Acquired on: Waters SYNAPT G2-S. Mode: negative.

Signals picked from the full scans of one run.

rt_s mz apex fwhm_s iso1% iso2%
517 251.132 6.7e2 20 - -
517 309.174 5.7e2 71 - -
517 312.173 2.2e2 28 - -
520 150.915 4.6e2 72 - -
520 279.163 2.8e2 92 - -
520 160.936 2.1e2 25 - -
520 446.286 1.3e2 31 - -
525 313.239 3.5e2 20 - -
525 196.903 1.9e2 40 - -
528 371.242 1.6e3 12 - -
528 343.248 1.2e3 16 - -
528 311.168 8.6e2 44 - -
528 172.991 4.0e2 60 - -
528 267.196 1.8e2 40 - -
533 394.891 4.3e2 53 - -
533 194.924 2.1e2 72 - -
533 398.889 1.9e2 28 - -
537 260.916 2.8e2 45 - -
537 275.026 1.4e2 25 - -
541 766.770 1.6e2 31 - -
545 264.160 1.6e3 12 - -
545 407.185 4.1e2 96 - -
545 295.228 2.8e2 64 - -
548 257.211 5.4e2 40 - -
548 283.227 4.8e2 61 - -
548 255.197 2.4e2 64 - -
548 330.898 2.2e2 23 - -
553 399.183 8.9e2 12 - -
557 297.243 1.5e3 23 23 -
557 285.243 5.0e2 25 - -
557 351.217 2.4e2 65 - -
557 325.240 2.4e2 36 - -
561 269.212 5.8e2 68 - -
561 520.906 4.9e2 36 - -
561 378.274 3.9e2 48 - -
561 240.910 1.6e2 20 - -
565 307.194 1.7e3 37 19 -
565 328.904 6.1e2 68 - -
565 311.258 3.7e2 23 - -
565 165.041 3.4e2 113 - -
565 121.030 2.6e2 28 - -
565 725.391 2.3e2 28 - -
565 183.013 2.0e2 28 - -
570 187.007 1.6e3 100 - -
570 102.957 1.5e3 140 - -
570 326.903 9.1e2 50 - -
570 190.928 8.7e2 80 - -
570 118.927 8.1e2 41 - -
570 256.846 7.3e2 17 - -
570 394.889 7.2e2 53 - -
570 766.764 5.9e2 52 - -
570 834.752 3.6e2 69 - -
570 212.002 3.5e2 65 - -
570 217.854 3.5e2 53 - -
570 630.800 3.3e2 37 - -
570 275.026 2.8e2 93 - -
570 179.056 2.8e2 85 - -
570 598.852 2.7e2 35 - -
570 107.050 2.6e2 56 - -
570 172.958 1.9e2 48 - -
573 216.854 8.4e2 41 - -
573 562.810 6.8e2 48 - -
573 426.832 6.8e2 48 - -
573 146.939 6.1e2 45 - -
573 594.843 5.5e2 32 - -
573 478.847 5.5e2 60 - -
573 177.903 5.1e2 33 - -
573 294.830 4.6e2 45 - -
573 714.751 4.6e2 41 - -
573 646.768 4.5e2 20 - -
573 154.947 3.8e2 80 - -
573 546.836 3.6e2 101 - -
573 840.771 3.2e2 15 - -
573 477.196 3.1e2 28 - -
573 724.869 2.8e2 71 - -
573 353.199 2.8e2 93 - -
573 400.830 2.5e2 35 - -
577 342.872 1.3e3 56 18 -
577 326.901 9.4e2 37 - -
577 307.157 8.5e2 20 - -
577 410.860 8.4e2 60 - -
577 114.934 6.8e2 68 - -
577 258.915 6.4e2 45 - -
577 199.851 3.3e2 80 - -
577 264.856 3.0e2 40 - -
577 332.846 3.0e2 37 - -
577 138.910 2.8e2 52 - -
577 530.863 2.8e2 48 - -
577 596.836 2.8e2 61 - -
577 730.819 2.8e2 33 - -
577 816.688 2.2e2 37 - -
577 244.974 2.2e2 28 - -
577 846.632 2.0e2 28 - -
581 206.898 1.1e3 68 - -
581 104.954 5.7e2 56 - -
581 782.746 4.9e2 45 - -
581 614.820 4.9e2 28 - -
581 698.780 4.1e2 40 - -
581 830.742 3.6e2 32 - -
581 100.926 3.2e2 104 - -
581 142.996 2.8e2 164 - -
581 195.052 2.6e2 37 - -
581 558.799 2.6e2 40 - -
581 416.804 2.6e2 40 - -
581 840.698 2.5e2 60 - -
581 750.794 2.4e2 85 - -
581 128.036 2.3e2 61 - -
581 620.766 2.1e2 24 - -
585 782.736 6.0e2 37 - -
585 494.818 4.7e2 81 - -
585 390.882 4.6e2 33 - -
585 442.805 4.1e2 76 - -
585 195.905 3.7e2 129 - -
585 176.895 3.4e2 81 - -
585 814.777 3.2e2 48 - -
585 474.841 3.0e2 52 - -
585 594.754 2.9e2 73 - -
585 800.716 2.5e2 92 - -
585 668.773 2.1e2 32 - -
585 160.935 1.8e2 28 - -
585 316.874 1.7e2 41 - -
590 431.191 1.2e3 53 43 38
590 101.934 8.8e2 129 - -
590 222.841 6.9e2 69 - -
590 510.791 5.6e2 28 - -
590 730.729 4.5e2 43 - -
590 798.711 4.3e2 61 - -
590 630.793 4.1e2 48 - -
590 578.781 4.0e2 73 - -
590 272.885 4.0e2 32 - -
590 292.987 2.5e2 48 - -
590 578.864 2.2e2 96 - -
590 600.783 2.1e2 68 - -
590 444.888 1.8e2 96 - -
590 826.755 1.6e2 25 - -
593 358.845 8.2e2 65 - -
593 377.272 7.1e2 60 - -
593 355.155 5.2e2 41 - -
593 788.764 5.0e2 23 - -
593 374.810 4.5e2 28 - -
593 778.732 3.5e2 68 - -
593 142.928 2.8e2 76 - -
593 401.911 2.3e2 112 - -
598 238.835 1.7e3 43 - -
598 200.858 1.6e3 68 - -
598 306.822 8.9e2 56 24 -
598 290.858 4.6e2 76 - -
598 308.914 4.0e2 33 - -
598 510.879 3.8e2 76 - -
598 376.902 3.3e2 121 - -
598 544.824 2.7e2 23 - -
598 794.705 2.4e2 48 - -
598 842.703 2.3e2 28 - -
598 390.782 2.3e2 49 - -
598 462.874 2.2e2 36 - -
601 814.691 5.2e2 48 - -
601 239.836 4.9e2 48 - -
601 656.881 4.4e2 65 - -
601 312.835 3.4e2 56 - -
601 730.810 3.2e2 56 - -
601 798.801 3.1e2 71 - -
601 236.961 2.9e2 36 - -
601 184.916 2.9e2 76 - -
601 784.742 2.3e2 32 - -
601 460.862 2.0e2 93 - -
601 172.941 1.6e2 28 - -
605 652.783 5.6e2 36 - -
605 568.832 5.1e2 45 - -
605 328.808 2.7e2 56 - -
605 621.846 2.5e2 36 - -
605 846.729 2.3e2 43 - -
605 726.716 1.7e2 28 - -
610 244.974 4.3e2 20 - -
610 134.061 3.7e2 172 - -
610 280.898 3.7e2 64 - -
610 698.784 2.5e2 48 - -
610 238.814 2.5e2 60 - -
610 294.183 1.6e2 36 - -
613 128.928 7.7e2 56 - -
613 562.802 3.0e2 36 - -
613 756.737 2.5e2 32 - -
613 502.845 1.8e2 53 - -
613 783.744 1.7e2 28 - -
618 201.858 4.3e2 40 - -
618 246.038 3.2e2 48 - -
618 453.925 2.9e2 88 - -
618 191.056 2.5e2 93 - -
618 275.886 2.4e2 68 - -
618 654.792 2.1e2 61 - -
621 333.134 1.1e3 28 - -
621 500.845 6.1e2 16 - -
621 348.884 5.2e2 60 - -
621 426.834 3.4e2 44 - -
621 662.739 3.0e2 61 - -
621 818.772 2.2e2 68 - -
621 644.759 1.9e2 28 - -
621 485.872 1.7e2 48 - -
626 369.171 9.7e2 12 - -
626 584.792 4.2e2 59 - -
626 141.924 3.3e2 120 - -
